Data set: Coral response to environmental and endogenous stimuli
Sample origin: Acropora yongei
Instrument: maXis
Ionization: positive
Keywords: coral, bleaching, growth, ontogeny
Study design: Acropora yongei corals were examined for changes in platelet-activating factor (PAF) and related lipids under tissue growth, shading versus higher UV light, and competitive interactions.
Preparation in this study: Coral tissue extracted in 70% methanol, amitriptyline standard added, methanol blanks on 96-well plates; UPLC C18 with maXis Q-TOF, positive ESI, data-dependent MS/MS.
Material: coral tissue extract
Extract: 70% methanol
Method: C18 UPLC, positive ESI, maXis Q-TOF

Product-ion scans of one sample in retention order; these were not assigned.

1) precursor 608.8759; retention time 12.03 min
strong (>30%): 200.952 226.954 265.959 270.976 336.930 404.917
medium (5-30%): 107.966 158.958 221.087 268.960 269.942 337.937 362.943 406.966

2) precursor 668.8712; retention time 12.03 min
strong (>30%): 158.965 226.953 294.941 430.914
medium (5-30%): 181.050 257.072 271.130 279.974 363.934 447.163 447.908 465.219 553.420 597.390

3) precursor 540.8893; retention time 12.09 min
strong (>30%): 129.988 200.953 226.951
medium (5-30%): 90.983 132.987 135.004 158.966 201.960 242.926 265.962 268.961 296.344 310.926 463.235

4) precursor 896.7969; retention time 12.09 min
strong (>30%): 226.953 294.941 420.892
medium (5-30%): 227.952 273.147 317.133 362.932 421.904 430.919 488.880 566.872 645.188 684.820 692.838

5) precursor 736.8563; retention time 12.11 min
strong (>30%): 226.954 362.931 430.917
medium (5-30%): 158.963 227.955 243.118 398.910 405.921 462.884 487.159 498.906 567.881 583.883 715.610

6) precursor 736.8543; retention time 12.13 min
strong (>30%): 226.952 430.915 566.884
medium (5-30%): 158.966 294.948 327.944 336.934 362.938 398.890 422.887 464.878 498.903 503.896 532.860

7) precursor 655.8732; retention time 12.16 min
strong (>30%): 226.952 270.978 362.919 430.918
medium (5-30%): 228.948 265.969 336.925 381.033 404.909 466.870 472.899 498.907 540.884 608.882

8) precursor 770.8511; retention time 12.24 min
strong (>30%): 226.953 362.927 430.916
medium (5-30%): 158.966 227.956 294.940 363.935 432.904 433.135 566.889 702.875
weak (<5%): 135.002 176.997 439.887

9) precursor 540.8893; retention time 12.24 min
strong (>30%): 135.003 200.952
medium (5-30%): 132.991 158.962 202.962 221.970 226.950 267.105 311.034 337.937 359.215 380.909 398.854 497.367

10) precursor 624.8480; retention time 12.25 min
strong (>30%): 158.968 200.948 216.922 226.951
medium (5-30%): 129.988 135.002 218.922 237.111 243.944 265.963 270.973 301.015 333.082 344.869

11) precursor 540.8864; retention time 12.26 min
strong (>30%): 158.965 200.952 226.956
medium (5-30%): 133.984 135.003 181.082 222.905 253.108 265.964 285.099 294.958 471.348 498.402 538.577

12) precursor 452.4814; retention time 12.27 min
strong (>30%): 452.481
medium (5-30%): 123.042 135.004 158.971 175.956 200.200 200.953 216.042 228.233 298.310 315.176 341.260 376.065 449.350

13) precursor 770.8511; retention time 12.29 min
strong (>30%): 226.952 362.924 430.914
medium (5-30%): 158.961 227.957 294.939 364.932 389.211 498.900 634.897
weak (<5%): 90.976 169.099 265.962 368.886

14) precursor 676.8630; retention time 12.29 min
strong (>30%): 226.953 270.974 336.928 404.915 472.903
medium (5-30%): 158.967 200.951 265.961 338.984 398.906 405.944 406.935 474.944 537.921

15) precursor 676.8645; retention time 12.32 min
strong (>30%): 200.953 226.948 336.927 404.917 469.928 472.903
medium (5-30%): 265.962 268.960 270.978 337.940 362.924 424.886 430.919 582.876

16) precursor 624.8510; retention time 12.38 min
strong (>30%): 216.925 226.952
medium (5-30%): 135.004 158.965 200.954 239.175 265.968 288.924 336.935 362.928 366.903 423.907 439.183 594.355

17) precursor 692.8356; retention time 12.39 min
strong (>30%): 216.925 226.951 352.899
medium (5-30%): 158.961 200.952 218.918 336.930 337.939 345.147 420.889 430.911 488.170 566.878 570.861

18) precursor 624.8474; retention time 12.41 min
strong (>30%): 200.954 216.921 226.952
medium (5-30%): 150.974 158.965 195.087 214.972 218.915 336.931 356.974 359.139 502.873 544.896 610.857

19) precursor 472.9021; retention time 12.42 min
strong (>30%): 200.954
medium (5-30%): 132.991 135.002 158.964 226.954 243.137 265.957 270.980 335.957 342.136 369.387 406.980 407.189 471.334

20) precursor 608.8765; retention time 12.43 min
strong (>30%): 200.952
medium (5-30%): 135.003 201.957 226.950 243.947 262.922 265.964 268.945 270.974 330.895 336.927 402.056 431.284 497.992

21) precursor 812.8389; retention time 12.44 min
strong (>30%): 150.128 226.953 406.960 472.904 540.897
medium (5-30%): 135.104 151.130 294.945 430.916 474.907 480.905 498.926 606.010 678.891

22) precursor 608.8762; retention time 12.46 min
strong (>30%): 200.950 226.950 227.958 268.939 336.928 404.918
medium (5-30%): 129.992 158.964 268.968 270.979 305.948 316.084 362.920 472.906

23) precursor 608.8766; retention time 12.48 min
strong (>30%): 200.951 226.954 270.980 336.927 404.913
medium (5-30%): 129.988 243.943 265.962 268.933 278.946 337.935 362.935 447.905 472.902

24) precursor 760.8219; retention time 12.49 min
strong (>30%): 216.923 226.951 362.929
medium (5-30%): 200.947 228.966 294.944 298.908 310.946 336.916 352.898 366.939 420.886 430.921 540.901

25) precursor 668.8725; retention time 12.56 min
strong (>30%): 158.965 226.953 362.926 566.889
medium (5-30%): 265.955 394.870 430.915 430.957 434.354 460.275 498.897 511.911 598.900 666.964

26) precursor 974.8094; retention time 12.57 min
strong (>30%): 226.953 430.913 498.906 566.889 634.878 702.867
medium (5-30%): 158.964 294.943 362.926 431.917 499.886 567.892 677.480 974.807

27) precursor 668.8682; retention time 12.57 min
strong (>30%): 226.952
medium (5-30%): 150.124 158.967 200.952 243.944 265.968 394.884 420.905 431.918 464.908 466.880 566.891 634.880 641.165

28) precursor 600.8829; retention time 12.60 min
strong (>30%): 226.950 362.927 430.915
medium (5-30%): 200.950 261.951 294.941 316.201 326.907 352.898 390.854 431.942 466.220 488.869 586.346

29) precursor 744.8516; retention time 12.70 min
strong (>30%): 226.951 336.926 401.940 404.912 472.905
medium (5-30%): 158.964 227.972 270.969 270.988 301.091 383.306 465.203 469.928 608.883

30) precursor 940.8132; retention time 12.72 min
strong (>30%): 226.953 294.935 430.913
medium (5-30%): 228.957 362.919 540.890 608.876 702.324 702.867 770.862 802.807 807.076 870.843 906.815

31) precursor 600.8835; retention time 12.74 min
strong (>30%): 226.950 362.929 430.916
medium (5-30%): 135.002 158.961 200.949 235.122 265.980 294.932 330.153 336.928 398.901 469.094 571.896

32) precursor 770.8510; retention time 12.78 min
strong (>30%): 226.953 362.927 430.916
medium (5-30%): 158.963 227.957 294.938 413.263 431.919 498.899 557.807
weak (<5%): 123.942 228.959 363.928 505.894

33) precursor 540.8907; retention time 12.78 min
strong (>30%): 200.952
medium (5-30%): 129.985 132.989 136.007 150.124 158.961 200.235 226.956 237.144 270.978 271.983 304.915 364.177 420.953

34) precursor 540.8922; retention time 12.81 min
strong (>30%): 200.953
medium (5-30%): 135.006 135.032 140.015 148.051 158.965 174.115 226.953 235.123 265.960 268.942 299.043 346.986 379.915

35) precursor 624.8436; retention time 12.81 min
strong (>30%): 200.954 216.921 226.952
medium (5-30%): 135.007 218.913 265.960 284.919 286.957 299.911 336.925 338.963 353.070 424.903 622.435

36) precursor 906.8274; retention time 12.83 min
strong (>30%): 226.952 362.928 430.915 498.901 566.893
medium (5-30%): 147.007 158.963 227.955 294.939 432.923 499.921 567.876 582.882 838.815

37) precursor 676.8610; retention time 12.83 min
strong (>30%): 200.953 226.952 265.965 336.928 404.915 430.907 472.901
medium (5-30%): 158.968 221.938 243.940 338.970 362.978 406.969 469.930

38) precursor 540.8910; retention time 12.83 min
strong (>30%): 135.005 200.954 226.955
medium (5-30%): 129.989 158.963 173.079 175.033 227.955 251.124 268.936 270.977 294.958 337.937 443.199

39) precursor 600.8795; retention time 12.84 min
strong (>30%): 158.962 226.953 294.940 430.915
medium (5-30%): 129.983 218.921 294.995 362.931 396.890 437.203 498.903 566.895 574.833 598.388

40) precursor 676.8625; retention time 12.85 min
strong (>30%): 200.953 226.953 270.977 336.926 404.916 406.949 430.914
medium (5-30%): 202.996 362.932 462.869 472.903 472.947 540.891 582.876

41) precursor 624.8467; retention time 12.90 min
strong (>30%): 200.950 216.922 226.952
medium (5-30%): 129.987 158.964 195.095 217.078 284.084 298.918 308.861 336.923 351.202 524.850 621.425

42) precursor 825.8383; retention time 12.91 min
strong (>30%): 158.961 226.951
medium (5-30%): 362.923 406.951 430.914 446.896 472.905 498.921 515.907 624.851 625.863 692.839 694.841 760.851

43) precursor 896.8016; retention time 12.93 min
strong (>30%): 226.949 294.940 352.902 556.867
medium (5-30%): 158.958 294.906 336.920 362.927 420.879 430.912 488.873 490.863 498.904 692.847

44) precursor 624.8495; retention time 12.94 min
strong (>30%): 158.962 216.924 226.951 336.925
medium (5-30%): 152.071 198.199 218.923 266.974 285.050 285.176 301.218 305.979 352.902 430.925

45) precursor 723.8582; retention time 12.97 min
strong (>30%): 226.952 294.940 430.912 447.904
medium (5-30%): 227.982 229.288 266.971 299.091 362.930 365.017 498.898 608.881 689.917 721.507

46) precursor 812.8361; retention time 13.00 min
strong (>30%): 150.126 226.953 404.914 430.911 472.903 540.882 608.881
medium (5-30%): 135.106 200.957 474.940 498.918 549.854 577.915 772.828

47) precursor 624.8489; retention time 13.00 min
strong (>30%): 158.962 216.923 226.951
medium (5-30%): 200.953 218.920 220.930 286.909 294.945 326.889 337.941 379.186 502.877 504.105 622.391

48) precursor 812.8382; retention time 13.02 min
strong (>30%): 226.951 430.925 472.906 540.889 608.878
medium (5-30%): 150.127 336.929 406.966 474.943 542.913 566.891 592.734 704.800 738.803

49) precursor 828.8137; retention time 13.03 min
strong (>30%): 158.966 226.954 420.882 430.911
medium (5-30%): 218.922 270.979 280.974 352.900 354.892 362.928 472.902 488.880 557.854 708.847

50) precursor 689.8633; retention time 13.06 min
strong (>30%): 158.964 226.951 294.937
medium (5-30%): 200.951 227.960 270.976 362.930 420.886 430.911 472.899 540.891 556.860 570.864 608.872

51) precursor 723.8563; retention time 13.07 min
strong (>30%): 158.964 226.952 362.925
medium (5-30%): 227.950 294.931 404.938 420.948 430.918 472.898 498.909 608.868 634.891 677.007 685.437

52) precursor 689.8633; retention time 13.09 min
strong (>30%): 226.953 336.924 362.928 420.886 430.915 608.872
medium (5-30%): 158.964 200.951 294.945 352.892 417.896 472.901 488.867 674.389

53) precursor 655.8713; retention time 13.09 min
strong (>30%): 226.952 362.925 404.924 430.910 472.901
medium (5-30%): 158.964 227.950 265.980 336.928 498.901 540.885 570.869 608.873 634.873

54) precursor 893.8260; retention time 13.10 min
strong (>30%): 226.954 362.925
medium (5-30%): 158.958 159.971 227.947 294.933 414.291 430.913 550.833 608.886 702.860 744.844 812.828 880.836

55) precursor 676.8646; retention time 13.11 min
strong (>30%): 200.952 226.952 336.930
medium (5-30%): 158.966 200.984 202.956 265.962 268.943 270.981 294.943 310.922 362.926 404.913 405.926

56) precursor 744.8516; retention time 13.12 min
strong (>30%): 200.954 226.952 336.928 404.915
medium (5-30%): 158.963 242.926 362.929 378.905 430.915 431.914 472.906 514.893 540.897 582.884

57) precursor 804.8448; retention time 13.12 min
strong (>30%): 226.952 362.924 430.915 634.875
medium (5-30%): 158.964 227.953 294.945 432.907 443.061 498.901 530.861 566.891 702.862 770.848

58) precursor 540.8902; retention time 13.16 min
strong (>30%): 200.953
medium (5-30%): 158.966 201.955 226.950 242.933 273.176 310.926 336.926 416.847
weak (<5%): 173.084 243.942 309.124 463.856 478.217

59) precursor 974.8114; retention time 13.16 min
strong (>30%): 158.963 226.953 430.914 498.906 566.891
medium (5-30%): 294.939 362.925 431.917 567.892 582.887 634.881 702.866 703.866 770.848

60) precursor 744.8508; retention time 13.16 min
strong (>30%): 158.963 200.953 226.950 336.928 404.918
medium (5-30%): 294.941 337.927 362.926 378.897 406.911 430.915 446.896 472.902 570.865

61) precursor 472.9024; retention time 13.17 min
strong (>30%): 158.965 200.953
medium (5-30%): 90.976 135.004 142.936 158.993 174.950 202.988 226.952 237.914 275.100 308.911 379.926 388.846

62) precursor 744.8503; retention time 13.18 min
strong (>30%): 200.952 226.952 336.927 404.915
medium (5-30%): 242.930 265.958 338.931 362.925 381.114 406.945 428.882 429.860 472.905 650.851

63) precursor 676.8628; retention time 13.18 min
strong (>30%): 200.952 226.951 336.925
medium (5-30%): 158.964 201.954 268.941 288.928 306.899 337.938 360.889 378.916 404.918 430.912 514.896

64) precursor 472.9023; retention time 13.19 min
strong (>30%): 200.952
medium (5-30%): 106.945 135.006 158.965 202.058 202.962 268.867 269.131 304.925 354.908 401.708 422.878 434.867 471.256

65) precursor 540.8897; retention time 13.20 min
strong (>30%): 200.952
medium (5-30%): 158.966 194.931 220.932 226.950 237.101 246.953 270.982 292.907 312.907 381.860 396.865 398.832 424.828

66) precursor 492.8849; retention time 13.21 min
strong (>30%): 220.934 226.950 288.924
medium (5-30%): 154.954 158.965 216.925 221.938 227.961 232.934 238.942 268.919 312.904 330.858 444.138

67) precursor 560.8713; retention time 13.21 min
strong (>30%): 220.935 288.922
medium (5-30%): 158.962 159.968 200.951 216.917 221.935 222.946 226.952 314.176 319.276 334.892 462.848 558.337

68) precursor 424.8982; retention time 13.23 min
strong (>30%): 220.934 221.940
medium (5-30%): 90.971 133.034 158.968 162.052 214.913 230.897 238.949 240.888 240.913 254.935 291.077 350.894

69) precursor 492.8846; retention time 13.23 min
strong (>30%): 220.937 288.925
medium (5-30%): 90.979 158.968 200.953 226.952 230.924 290.924 298.901 336.892 337.889 394.877 448.451 448.852

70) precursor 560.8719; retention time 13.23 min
strong (>30%): 220.933 288.921
medium (5-30%): 158.962 221.940 226.956 262.918 350.886 356.898 362.892 376.860 403.825 426.795 500.812 522.832

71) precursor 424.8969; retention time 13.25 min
strong (>30%): 220.935
medium (5-30%): 181.047 188.919 224.936 230.906 235.034 238.940 242.891 250.956 257.078 276.898 288.925 294.158 342.897

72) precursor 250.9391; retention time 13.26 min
strong (>30%): 158.929 176.937
medium (5-30%): 114.918 114.932 119.000 136.967 140.920 141.920 148.943 184.961 194.949 206.942 233.861 238.919

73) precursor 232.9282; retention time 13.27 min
strong (>30%): 158.931
medium (5-30%): 114.928 124.937 125.935 130.931 140.917 168.923 172.977 176.937 180.924 189.945 198.947 201.925 208.951

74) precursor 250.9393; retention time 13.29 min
strong (>30%): 140.917 158.927 176.938
medium (5-30%): 112.921 114.920 144.929 151.995 186.951 203.930 204.935 206.942 210.951 232.870 250.939

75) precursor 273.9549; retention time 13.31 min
strong (>30%): 140.918 158.929 166.942 232.924
medium (5-30%): 153.930 160.922 174.904 176.942 188.921 214.924 216.908 229.891 233.934 250.906

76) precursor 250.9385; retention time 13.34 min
strong (>30%): 140.916 158.928 176.937
medium (5-30%): 130.932 154.929 160.922 168.902 184.954 186.920 191.939 194.948 204.934 206.928 216.918

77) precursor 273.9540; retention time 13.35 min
strong (>30%): 140.916 158.930 188.922 198.910 212.944 214.919 230.957 232.928 234.935 250.938
medium (5-30%): 170.927 186.923 210.932 245.926

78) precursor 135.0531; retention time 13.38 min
strong (>30%): 94.076 97.999 115.961 119.070 120.079 121.088 125.987 126.971
medium (5-30%): 95.009 104.055 109.073 116.927 122.092 133.080

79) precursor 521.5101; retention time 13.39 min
strong (>30%): 451.493 480.486 498.488 507.509
medium (5-30%): 408.928 422.902 442.734 444.511 453.824 460.505 481.486 489.484 495.597 507.997

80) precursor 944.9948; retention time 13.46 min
strong (>30%): 204.089 592.205 781.676 783.659 784.645 815.094 835.637 836.103 899.611 944.994
medium (5-30%): 797.649

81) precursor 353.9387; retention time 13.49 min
strong (>30%): 276.894 294.902 312.908
medium (5-30%): 197.116 206.931 228.938 275.892 297.201 302.345 306.850 319.895 319.927 330.884 336.975

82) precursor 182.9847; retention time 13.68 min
strong (>30%): 97.970
medium (5-30%): 99.970 101.947 108.959 113.964 115.972 116.973 120.984 124.975 138.912 141.027 141.961 142.986 153.947

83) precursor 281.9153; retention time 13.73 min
strong (>30%): 209.874 227.885 245.894 262.928 263.904 264.903
medium (5-30%): 130.126 174.967 183.953 195.031 235.077 236.911 237.877 238.882

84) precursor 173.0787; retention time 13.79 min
strong (>30%): 156.962
medium (5-30%): 97.961 106.959 113.955 117.926 120.956 130.963 134.942 138.953 148.956 148.980 152.961 155.901 170.964

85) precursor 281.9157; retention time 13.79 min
strong (>30%): 226.911 227.883 245.894 261.903 263.904
medium (5-30%): 158.908 208.919 209.875 238.872 244.917 258.903 260.920 261.923 262.939

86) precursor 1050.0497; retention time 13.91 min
strong (>30%): 129.053
medium (5-30%): 130.167 700.241 801.345 802.608 813.754 845.070 861.790 889.183 894.663 900.089 922.020 943.977 976.706

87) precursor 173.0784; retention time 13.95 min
strong (>30%): 115.968 124.972 133.977 134.944 138.951 152.951 156.963
medium (5-30%): 90.901 100.072 119.046 127.944 130.028 158.973 169.938

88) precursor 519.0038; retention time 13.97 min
strong (>30%): 395.483 442.483 451.494 498.498 507.494
medium (5-30%): 395.969 414.464 424.477 452.007 454.003 468.474 492.394 498.986 510.514

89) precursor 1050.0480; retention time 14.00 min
strong (>30%): 129.053
medium (5-30%): 130.053 699.140 729.892 807.713 863.117 905.458 917.644 937.561 984.683 1007.944 1034.592 1035.636
weak (<5%): 128.070
